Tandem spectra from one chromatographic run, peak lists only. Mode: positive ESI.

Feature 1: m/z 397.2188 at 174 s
productMz <- c(70.068, 105.035, 143.123, 149.062, 151.039, 157.142, 158.014, 169.138, 183.154, 197.016, 215.026, 215.145, 229.159, 230.163, 267.061, 371.096)
y <- c(20, 9, 18, 25, 5, 6, 5, 6, 9, 10, 16, 29, 100, 8, 9, 5)

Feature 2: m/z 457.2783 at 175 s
productMz <- c(70.068, 72.086, 84.048, 86.100, 98.064, 102.058, 116.074, 117.077, 129.067, 149.066, 170.121, 181.055, 197.019, 197.134, 215.145, 216.148, 225.127, 229.161, 233.083, 239.131, 243.141, 244.144, 247.118, 251.132, 285.071, 324.206, 342.216, 344.173)
y <- c(5, 3, 2, 11, 3, 5, 21, 2, 3, 5, 4, 2, 2, 10, 100, 9, 7, 2, 2, 2, 25, 6, 9, 2, 2, 2, 3, 6)

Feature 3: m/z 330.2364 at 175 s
productMz <- c(81.073, 84.084, 105.036, 106.039, 115.042, 116.110, 117.114, 123.120, 142.126, 149.064, 150.067, 173.134, 330.233)
y <- c(3, 2, 27, 1, 2, 22, 1, 7, 2, 100, 5, 1, 2)

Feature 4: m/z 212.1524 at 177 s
productMz <- c(70.068, 71.071, 72.047, 86.100, 93.073, 95.052, 98.063, 99.066, 105.037, 106.046, 110.063, 114.095, 115.099, 127.089, 138.132, 139.136, 149.064, 153.072, 154.077, 154.129, 155.157, 167.157, 179.073, 183.154, 184.157, 194.124, 209.134, 212.154)
y <- c(69, 5, 21, 17, 6, 11, 73, 7, 100, 7, 6, 48, 6, 7, 95, 11, 50, 12, 71, 5, 14, 6, 7, 37, 6, 9, 6, 20)

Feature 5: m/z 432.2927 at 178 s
productMz <- c(87.045, 89.063, 90.064, 105.039, 107.076, 131.073, 133.089, 134.094, 149.064, 151.044, 163.082, 177.117, 178.124, 213.047, 221.144, 223.100, 231.055, 233.087, 245.079, 249.073, 261.113, 283.186, 303.097, 371.234, 415.263, 416.277)
y <- c(7, 65, 5, 5, 3, 5, 100, 7, 5, 7, 3, 37, 4, 6, 14, 3, 4, 5, 4, 11, 3, 4, 6, 4, 20, 3)

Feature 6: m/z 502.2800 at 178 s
productMz <- c(84.084, 116.074, 120.084, 129.106, 130.110, 137.064, 139.092, 222.130, 231.155, 240.140, 241.143, 249.071, 258.171, 263.145, 264.150, 271.107, 304.174, 342.189, 359.217, 360.221, 369.203, 370.205, 387.146, 387.213, 388.219, 453.212, 474.225, 502.279)
y <- c(18, 45, 38, 94, 12, 16, 8, 34, 12, 100, 16, 16, 6, 53, 10, 11, 19, 7, 41, 12, 56, 11, 7, 100, 25, 9, 6, 16)

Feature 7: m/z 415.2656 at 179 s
productMz <- c(72.084, 89.063, 102.097, 105.037, 123.120, 127.089, 133.090, 134.094, 145.053, 149.063, 171.152, 177.117, 202.114, 213.047, 215.148, 216.128, 227.110, 231.060, 239.081, 239.131, 241.108, 242.136, 249.075, 257.082, 261.116, 413.188)
y <- c(5, 100, 5, 5, 10, 5, 85, 12, 10, 5, 17, 21, 20, 5, 5, 23, 5, 8, 4, 29, 5, 5, 12, 5, 10, 8)

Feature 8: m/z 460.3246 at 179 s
productMz <- c(89.062, 133.090, 134.093, 149.064, 157.088, 177.115, 211.070, 211.149, 213.051, 215.145, 229.082, 231.059, 247.029, 247.092, 248.092, 249.071, 250.074, 261.113, 283.154, 287.089, 305.100, 306.101, 334.104, 344.172, 385.164, 415.264, 441.193, 458.196)
y <- c(9, 25, 3, 8, 4, 7, 5, 5, 14, 4, 15, 45, 5, 44, 5, 63, 4, 4, 6, 36, 100, 12, 5, 5, 3, 9, 4, 7)

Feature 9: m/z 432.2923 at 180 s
productMz <- c(86.096, 87.047, 89.063, 90.066, 105.036, 116.074, 120.085, 131.075, 133.090, 149.063, 151.043, 163.072, 169.099, 177.117, 178.120, 213.053, 217.100, 217.141, 221.143, 231.058, 247.095, 249.072, 273.107, 275.087, 303.099, 371.237, 415.264, 416.271)
y <- c(3, 4, 100, 4, 3, 3, 5, 3, 91, 3, 7, 2, 4, 25, 2, 3, 3, 3, 3, 9, 2, 14, 3, 3, 3, 3, 15, 4)

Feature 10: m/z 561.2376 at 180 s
productMz <- c(213.049, 231.060, 232.063, 245.120, 249.071, 250.075, 251.073, 267.082, 272.089, 337.114, 338.117, 387.143, 388.146, 389.150, 391.135, 405.155, 406.154, 527.174)
y <- c(11, 42, 4, 2, 77, 7, 1, 2, 1, 14, 2, 100, 16, 5, 1, 5, 1, 2)

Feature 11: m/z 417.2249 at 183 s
productMz <- c(70.068, 105.036, 116.073, 120.084, 121.088, 127.090, 128.093, 137.062, 149.065, 155.086, 156.090, 215.039, 217.078, 217.140, 233.080, 235.093, 245.136, 263.146, 274.161, 275.087, 275.165, 284.148, 302.157, 303.158, 322.147, 417.223)
y <- c(12, 2, 13, 21, 3, 92, 5, 1, 1, 100, 7, 1, 1, 6, 3, 2, 3, 5, 6, 2, 1, 1, 7, 1, 2, 2)

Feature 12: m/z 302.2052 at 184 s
productMz <- c(86.097, 96.084, 105.036, 109.104, 123.086, 125.099, 135.081, 136.117, 137.099, 150.128, 152.112, 153.064, 153.095, 164.112, 178.127, 182.122, 196.135, 200.133, 210.189, 214.152, 217.081, 220.181, 235.092, 238.186, 239.188, 256.198, 257.201, 302.202)
y <- c(4, 3, 4, 10, 3, 4, 3, 9, 3, 4, 9, 3, 6, 7, 6, 8, 3, 4, 3, 4, 6, 3, 4, 73, 11, 100, 20, 3)

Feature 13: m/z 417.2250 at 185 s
productMz <- c(70.068, 105.036, 113.073, 116.074, 120.083, 121.087, 127.090, 128.093, 155.086, 156.089, 199.064, 217.082, 217.138, 218.143, 233.088, 235.092, 245.135, 259.101, 263.148, 274.123, 274.162, 302.158, 303.158, 322.148, 415.181)
y <- c(11, 2, 1, 14, 15, 1, 98, 8, 100, 7, 1, 3, 4, 2, 1, 5, 3, 1, 5, 1, 4, 8, 2, 1, 1)

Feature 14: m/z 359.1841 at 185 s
productMz <- c(70.070, 86.099, 105.036, 106.039, 109.105, 116.072, 120.084, 163.048, 163.080, 164.082, 181.058, 187.074, 189.096, 197.052, 199.070, 201.129, 213.130, 215.066, 217.080, 218.084, 233.076, 234.080, 235.042, 235.092, 236.094, 240.098, 253.105, 359.184)
y <- c(4, 2, 46, 3, 2, 3, 6, 2, 40, 4, 9, 3, 2, 4, 25, 4, 9, 13, 90, 6, 19, 3, 3, 100, 6, 3, 5, 4)

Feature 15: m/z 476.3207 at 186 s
productMz <- c(70.068, 71.072, 87.048, 89.063, 104.056, 126.058, 131.073, 133.090, 134.093, 153.070, 154.055, 159.063, 171.081, 172.083, 177.118, 181.055, 183.154, 184.080, 219.086, 220.088, 221.145, 229.107, 229.161, 230.165, 247.083, 267.164, 459.293, 460.293)
y <- c(14, 2, 3, 39, 3, 3, 2, 49, 4, 6, 2, 5, 34, 4, 16, 7, 6, 2, 19, 3, 3, 3, 100, 13, 2, 2, 9, 2)

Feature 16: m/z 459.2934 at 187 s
productMz <- c(87.047, 89.062, 90.066, 105.035, 131.073, 133.090, 134.091, 177.117, 178.123, 233.087, 249.122, 253.149, 283.030)
y <- c(6, 100, 11, 5, 4, 91, 18, 27, 6, 8, 5, 5, 6)

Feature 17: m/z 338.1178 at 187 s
productMz <- c(105.037, 116.071, 120.084, 129.074, 208.113, 215.028, 233.081, 251.138, 260.144, 336.161, 338.118)
y <- c(35, 19, 18, 19, 18, 20, 22, 21, 21, 21, 100)

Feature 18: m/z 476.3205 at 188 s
productMz <- c(70.070, 87.049, 89.063, 130.070, 133.090, 156.085, 171.082, 177.115, 181.053, 183.099, 183.158, 184.081, 185.086, 188.081, 211.084, 219.085, 229.105, 229.162, 230.108, 230.166, 233.084, 249.082, 249.117, 255.121, 265.153, 279.148, 297.156, 459.290)
y <- c(17, 9, 72, 14, 71, 8, 49, 28, 14, 9, 7, 61, 9, 9, 15, 21, 63, 100, 13, 16, 13, 10, 11, 7, 17, 34, 9, 10)

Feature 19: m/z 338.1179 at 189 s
productMz <- c(86.099, 105.038, 116.072, 167.076, 181.055, 197.018, 215.032, 217.121, 226.118, 315.148, 320.192, 338.116)
y <- c(18, 25, 27, 19, 25, 24, 18, 27, 18, 19, 23, 100)

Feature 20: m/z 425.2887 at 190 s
productMz <- c(70.068, 72.084, 86.099, 98.063, 116.074, 117.077, 126.058, 155.158, 167.158, 169.139, 170.141, 180.996, 183.155, 184.158, 197.134, 198.138, 211.150, 212.153, 215.029, 215.145, 216.151, 241.159, 282.226, 310.221, 311.225, 312.202, 313.204, 425.289)
y <- c(19, 3, 10, 5, 26, 2, 4, 2, 2, 82, 9, 1, 66, 9, 52, 6, 100, 11, 1, 13, 1, 2, 3, 22, 3, 13, 2, 8)

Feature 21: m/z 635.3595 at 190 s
productMz <- c(70.068, 86.100, 126.057, 181.056, 181.103, 183.153, 209.097, 211.150, 217.125, 218.129, 245.135, 277.092, 291.128, 294.190, 296.169, 314.180, 315.184, 321.141, 322.144, 323.155, 337.115, 338.125, 360.198, 365.150, 391.250, 419.246, 427.266, 635.362)
y <- c(4, 4, 3, 3, 5, 5, 4, 5, 39, 6, 5, 3, 9, 5, 5, 100, 18, 12, 4, 14, 13, 3, 3, 4, 4, 5, 3, 3)

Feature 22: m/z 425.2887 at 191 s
productMz <- c(70.069, 72.086, 86.100, 98.063, 116.074, 117.078, 126.057, 152.999, 155.158, 169.138, 170.141, 180.995, 183.154, 184.158, 197.135, 198.138, 211.150, 212.153, 213.159, 215.028, 215.145, 233.085, 282.228, 310.220, 311.230, 312.201, 313.204, 425.289)
y <- c(26, 4, 13, 6, 24, 2, 6, 2, 3, 100, 9, 3, 76, 10, 50, 6, 93, 14, 2, 2, 16, 2, 3, 19, 2, 10, 2, 6)

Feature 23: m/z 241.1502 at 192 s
productMz <- c(70.071, 81.073, 82.056, 83.057, 91.057, 96.071, 98.064, 99.046, 101.062, 103.059, 105.038, 105.074, 106.038, 120.084, 125.111, 126.112, 151.116, 153.070, 154.078, 161.103, 163.119, 172.115, 179.005, 179.109, 197.019, 207.106, 215.029, 239.182)
y <- c(4, 2, 5, 2, 2, 6, 6, 3, 2, 2, 9, 3, 2, 19, 100, 7, 2, 2, 25, 3, 2, 4, 2, 3, 7, 2, 7, 82)

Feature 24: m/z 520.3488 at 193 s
productMz <- c(87.047, 89.063, 90.067, 124.043, 131.076, 133.090, 134.093, 149.064, 175.098, 177.118, 178.120, 219.109, 221.146, 265.110, 265.150, 265.175, 267.167, 268.092, 323.155, 327.212, 337.114, 353.225, 371.241, 459.293, 503.317, 504.324, 517.244, 520.352)
y <- c(5, 63, 2, 4, 3, 100, 7, 2, 3, 34, 5, 2, 8, 3, 3, 2, 3, 2, 2, 2, 7, 2, 2, 2, 14, 5, 3, 2)

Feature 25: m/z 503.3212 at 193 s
productMz <- c(87.047, 89.063, 90.067, 105.036, 107.073, 133.090, 134.095, 149.064, 177.026, 177.118, 215.031, 219.026, 245.134, 251.132, 259.101, 261.113, 265.113, 265.146, 291.131, 319.110, 337.117)
y <- c(10, 94, 4, 5, 4, 100, 4, 6, 6, 22, 4, 5, 7, 6, 4, 8, 5, 7, 7, 5, 5)

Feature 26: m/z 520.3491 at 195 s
productMz <- c(89.063, 103.042, 133.090, 134.093, 149.062, 177.118, 178.119, 261.117, 265.107, 267.172, 275.097, 279.121, 287.092, 291.127, 295.163, 307.160, 337.114, 503.320, 504.319)
y <- c(84, 13, 100, 12, 6, 46, 6, 6, 7, 7, 12, 6, 6, 6, 6, 10, 31, 16, 7)

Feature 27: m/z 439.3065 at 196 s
productMz <- c(70.068, 71.071, 86.099, 98.064, 105.038, 116.074, 117.077, 126.057, 127.061, 140.075, 167.078, 181.104, 182.106, 183.156, 194.131, 195.117, 209.097, 211.151, 212.153, 213.126, 229.162, 230.164, 233.086, 249.119, 326.218, 327.221, 334.112, 439.310)
y <- c(25, 4, 12, 7, 6, 17, 3, 9, 3, 3, 3, 11, 4, 24, 3, 3, 7, 14, 4, 4, 100, 20, 6, 7, 95, 19, 3, 4)

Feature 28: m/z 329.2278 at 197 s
productMz <- c(95.051, 97.068, 105.036, 109.106, 116.073, 119.090, 130.101, 137.064, 149.064, 150.065, 151.040, 151.080, 155.111, 156.114, 157.070, 158.099, 167.074, 175.123, 181.055, 227.110, 229.133, 249.115, 253.098, 269.091, 270.180, 327.201, 327.228, 329.229)
y <- c(2, 3, 20, 2, 2, 2, 3, 5, 100, 5, 2, 3, 11, 3, 2, 4, 2, 8, 4, 2, 2, 2, 2, 2, 2, 2, 3, 7)

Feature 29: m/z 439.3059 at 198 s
productMz <- c(70.068, 71.072, 86.100, 98.063, 99.064, 116.074, 126.059, 149.064, 155.159, 167.074, 167.123, 181.057, 181.102, 183.155, 184.158, 195.118, 211.151, 212.157, 213.134, 229.162, 230.164, 233.088, 249.120, 250.120, 326.218, 327.220, 437.239, 439.307)
y <- c(16, 1, 9, 8, 1, 2, 8, 1, 2, 1, 3, 4, 1, 20, 2, 6, 12, 2, 2, 100, 11, 2, 2, 1, 77, 13, 2, 4)

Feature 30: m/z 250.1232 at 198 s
productMz <- c(91.057, 115.058, 116.063, 128.066, 129.073, 130.079, 131.089, 141.075, 142.082, 143.085, 144.062, 145.069, 155.064, 157.070, 158.076, 159.086, 161.064, 161.099, 170.077, 171.087, 173.063, 175.080, 187.082, 189.061, 203.076, 204.085, 205.089, 216.084)
y <- c(20, 25, 23, 66, 78, 20, 39, 60, 38, 18, 51, 35, 22, 58, 33, 100, 20, 20, 50, 20, 25, 20, 40, 26, 54, 42, 20, 18)

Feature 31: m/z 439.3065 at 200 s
productMz <- c(70.069, 86.100, 98.065, 105.038, 121.034, 126.059, 155.161, 167.081, 167.159, 182.055, 183.131, 183.155, 184.157, 195.119, 211.151, 212.155, 213.133, 229.162, 230.166, 231.168, 297.128, 299.125, 326.218, 327.222, 328.222, 436.242, 437.158, 439.300)
y <- c(22, 12, 8, 5, 2, 14, 2, 5, 2, 2, 2, 26, 3, 5, 18, 3, 2, 100, 15, 2, 2, 2, 85, 16, 2, 2, 2, 2)

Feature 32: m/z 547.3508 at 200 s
productMz <- c(89.063, 105.034, 133.088, 177.118, 181.055, 207.072, 229.161, 233.084, 245.084, 249.122, 263.091, 267.165, 268.167, 281.105, 301.105, 301.148, 305.141, 307.164, 319.118, 337.115, 337.172, 338.120, 339.124, 353.670, 545.281)
y <- c(18, 3, 19, 7, 3, 3, 4, 14, 3, 4, 6, 18, 3, 3, 9, 5, 4, 11, 23, 100, 3, 23, 3, 3, 9)

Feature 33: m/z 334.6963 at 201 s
productMz <- c(70.069, 86.099, 88.043, 95.054, 105.037, 106.042, 122.063, 125.076, 141.106, 149.065, 150.069, 151.073, 156.108, 167.086, 168.088, 171.080, 183.121, 183.154, 184.114, 195.083, 197.017, 201.130, 212.111, 215.029, 229.163, 239.148, 290.183, 309.152)
y <- c(8, 6, 2, 2, 34, 2, 2, 5, 5, 100, 14, 2, 14, 9, 2, 2, 2, 3, 5, 5, 4, 25, 9, 8, 9, 3, 2, 3)

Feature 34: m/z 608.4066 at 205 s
productMz <- c(87.047, 89.063, 117.095, 131.075, 133.090, 134.093, 175.103, 177.118, 178.119, 221.145, 265.175, 267.165, 268.169, 293.147, 297.145, 301.139, 309.199, 337.118, 365.148, 366.153, 367.183, 367.222, 397.128, 419.153, 563.198, 591.377, 592.391, 608.408)
y <- c(3, 32, 2, 3, 58, 4, 3, 27, 2, 3, 3, 100, 14, 3, 2, 3, 2, 4, 14, 2, 3, 3, 2, 2, 2, 10, 4, 4)

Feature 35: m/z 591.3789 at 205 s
productMz <- c(87.048, 89.063, 133.090, 137.065, 149.068, 163.083, 177.118, 181.052, 221.145, 229.082, 247.098, 267.166, 275.099, 276.099, 279.135, 301.141, 337.114, 338.118, 345.148, 347.164, 347.190, 349.171, 351.189, 365.149, 371.245, 591.378)
y <- c(13, 75, 100, 6, 9, 6, 28, 7, 5, 4, 6, 39, 48, 6, 6, 13, 19, 8, 5, 5, 6, 7, 10, 13, 5, 7)

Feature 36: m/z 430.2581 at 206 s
productMz <- c(81.073, 84.085, 95.090, 99.047, 102.095, 105.038, 115.043, 123.121, 124.124, 133.055, 159.070, 160.075, 176.096, 216.130, 217.133, 218.134, 242.147, 245.076, 263.090, 319.117, 430.258)
y <- c(3, 3, 1, 5, 6, 1, 12, 17, 1, 1, 31, 2, 3, 100, 12, 1, 5, 1, 1, 2, 12)

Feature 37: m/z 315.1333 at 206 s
productMz <- c(77.042, 105.037, 106.040, 149.064, 150.068, 151.044, 196.140, 210.154, 252.204, 253.208, 261.051, 270.215, 271.218)
y <- c(1, 36, 3, 100, 8, 1, 1, 1, 14, 2, 2, 16, 3)

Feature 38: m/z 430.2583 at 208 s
productMz <- c(84.084, 99.049, 102.094, 115.043, 123.121, 124.123, 144.068, 149.063, 159.071, 161.070, 167.073, 176.098, 215.030, 216.130, 217.133, 227.067, 240.092, 242.145, 245.075, 257.139, 263.087, 285.095, 298.212, 299.185, 301.103, 301.144, 319.117, 430.258)
y <- c(4, 7, 7, 15, 17, 3, 2, 2, 35, 2, 3, 6, 2, 100, 12, 4, 3, 6, 5, 2, 8, 3, 2, 3, 2, 2, 10, 12)

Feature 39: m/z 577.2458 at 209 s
productMz <- c(167.075, 168.081, 181.056, 195.099, 231.085, 240.091, 243.092, 261.119, 262.128, 263.136, 265.151, 267.166, 291.125, 307.161, 337.063, 337.116, 338.120, 339.122, 365.148, 366.153, 367.169, 442.192, 442.686, 445.201, 461.162, 479.177, 562.228, 577.246)
y <- c(3, 2, 1, 1, 1, 1, 1, 4, 1, 2, 4, 7, 1, 2, 1, 15, 3, 1, 9, 2, 1, 1, 1, 1, 1, 2, 1, 100)

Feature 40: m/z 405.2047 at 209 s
productMz <- c(93.075, 103.060, 105.037, 107.051, 121.068, 123.050, 131.054, 133.068, 135.085, 137.064, 144.107, 145.072, 149.064, 151.081, 161.063, 163.081, 167.076, 168.081, 181.091, 193.094, 201.093, 215.029, 219.107, 233.086, 233.124, 251.088, 263.132, 291.118)
y <- c(3, 3, 6, 3, 5, 5, 4, 6, 6, 3, 3, 3, 5, 3, 7, 14, 100, 11, 3, 9, 3, 3, 5, 5, 3, 5, 3, 5)

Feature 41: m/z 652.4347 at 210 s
productMz <- c(89.063, 133.090, 177.118, 307.163, 337.116, 338.119, 339.122, 635.409, 652.436)
y <- c(5, 9, 4, 2, 100, 19, 3, 2, 1)

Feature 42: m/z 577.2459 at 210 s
productMz <- c(149.064, 151.045, 163.083, 167.077, 205.094, 233.085, 245.081, 261.120, 262.120, 263.092, 263.133, 265.151, 266.153, 267.164, 291.129, 307.164, 334.106, 335.161, 337.117, 338.118, 365.098, 365.149, 366.152, 389.104, 541.200, 542.201, 575.218, 577.244)
y <- c(3, 3, 3, 6, 3, 4, 3, 22, 4, 4, 16, 43, 5, 19, 5, 5, 3, 3, 100, 19, 3, 41, 10, 3, 6, 4, 5, 69)

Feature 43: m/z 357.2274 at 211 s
productMz <- c(81.073, 84.084, 99.047, 102.095, 105.037, 115.042, 123.121, 124.122, 143.099, 145.054, 156.108, 159.070, 160.074, 163.082, 176.097, 202.114, 203.116, 216.131, 217.134, 227.147, 228.131, 242.144, 245.078, 245.159, 250.162, 263.087, 314.241, 324.228)
y <- c(11, 19, 26, 13, 21, 28, 50, 6, 56, 38, 11, 63, 6, 32, 8, 85, 10, 100, 10, 5, 8, 5, 5, 11, 8, 8, 6, 12)

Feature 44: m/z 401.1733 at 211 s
productMz <- c(107.054, 167.075, 187.081, 211.100, 212.102, 217.092, 227.065, 229.099, 231.089, 245.078, 247.107, 248.101, 249.104, 261.051, 263.090, 264.089, 271.108, 276.087, 308.112, 315.098, 330.121, 331.128, 337.112, 337.167, 355.183, 383.174, 384.175, 399.211)
y <- c(7, 41, 11, 100, 11, 28, 7, 18, 7, 21, 24, 5, 10, 5, 24, 7, 9, 6, 6, 18, 13, 6, 6, 9, 8, 26, 5, 8)

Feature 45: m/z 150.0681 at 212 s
productMz <- c(77.041, 95.052, 105.038, 106.041, 148.088)
y <- c(16, 26, 100, 9, 3)

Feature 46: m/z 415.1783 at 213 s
productMz <- c(145.069, 167.075, 171.039, 173.065, 189.050, 205.092, 209.056, 217.092, 227.067, 228.070, 245.078, 246.081, 247.078, 263.089, 264.093, 265.093, 268.092, 281.101, 286.104, 415.178)
y <- c(1, 2, 2, 3, 4, 3, 5, 3, 25, 3, 88, 9, 2, 100, 10, 2, 1, 6, 1, 8)

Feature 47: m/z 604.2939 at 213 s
productMz <- c(227.067, 245.078, 246.081, 263.089, 264.092, 265.092, 281.100, 415.178, 416.182, 417.184, 419.170, 433.190, 434.193)
y <- c(6, 26, 3, 61, 6, 1, 4, 100, 21, 4, 1, 6, 1)

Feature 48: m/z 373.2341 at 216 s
productMz <- c(89.063, 95.089, 107.089, 109.070, 109.105, 110.109, 119.090, 121.106, 123.085, 123.121, 133.092, 133.105, 135.122, 136.125, 137.101, 149.065, 149.139, 151.117, 151.154, 153.133, 165.169, 175.154, 176.158, 177.117, 193.166, 194.168, 211.177, 212.179)
y <- c(14, 15, 13, 6, 79, 8, 22, 10, 15, 9, 11, 13, 100, 9, 24, 12, 12, 14, 31, 8, 7, 46, 5, 9, 74, 10, 69, 8)

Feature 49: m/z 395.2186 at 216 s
productMz <- c(105.036, 151.043, 197.018, 197.051, 200.095, 211.067, 215.031, 247.092, 249.109, 393.199, 395.218)
y <- c(3, 6, 3, 3, 3, 3, 4, 2, 4, 8, 100)

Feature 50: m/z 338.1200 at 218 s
productMz <- c(98.981, 105.039, 149.062, 163.080, 249.154, 257.041, 267.108, 267.168, 295.217, 318.210, 323.185, 336.200, 338.120)
y <- c(23, 14, 14, 13, 17, 15, 13, 21, 16, 13, 16, 22, 100)

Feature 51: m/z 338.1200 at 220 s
productMz <- c(105.036, 111.087, 143.092, 147.123, 149.064, 163.117, 169.077, 181.058, 215.030, 225.129, 227.139, 267.169, 287.093, 290.220, 300.202, 318.218, 320.203, 321.229, 336.224, 338.120)
y <- c(17, 18, 19, 18, 26, 18, 17, 16, 17, 68, 21, 23, 17, 18, 17, 68, 17, 17, 47, 100)

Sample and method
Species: Homo sapiens
Mass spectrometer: maXis
Preparation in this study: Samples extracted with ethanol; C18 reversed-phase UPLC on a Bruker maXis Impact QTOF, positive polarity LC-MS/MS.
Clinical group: healthy late preterm infant
Material: oral cavity swab
Method: C18 RP-UPLC maXis Impact positive mode
Tags: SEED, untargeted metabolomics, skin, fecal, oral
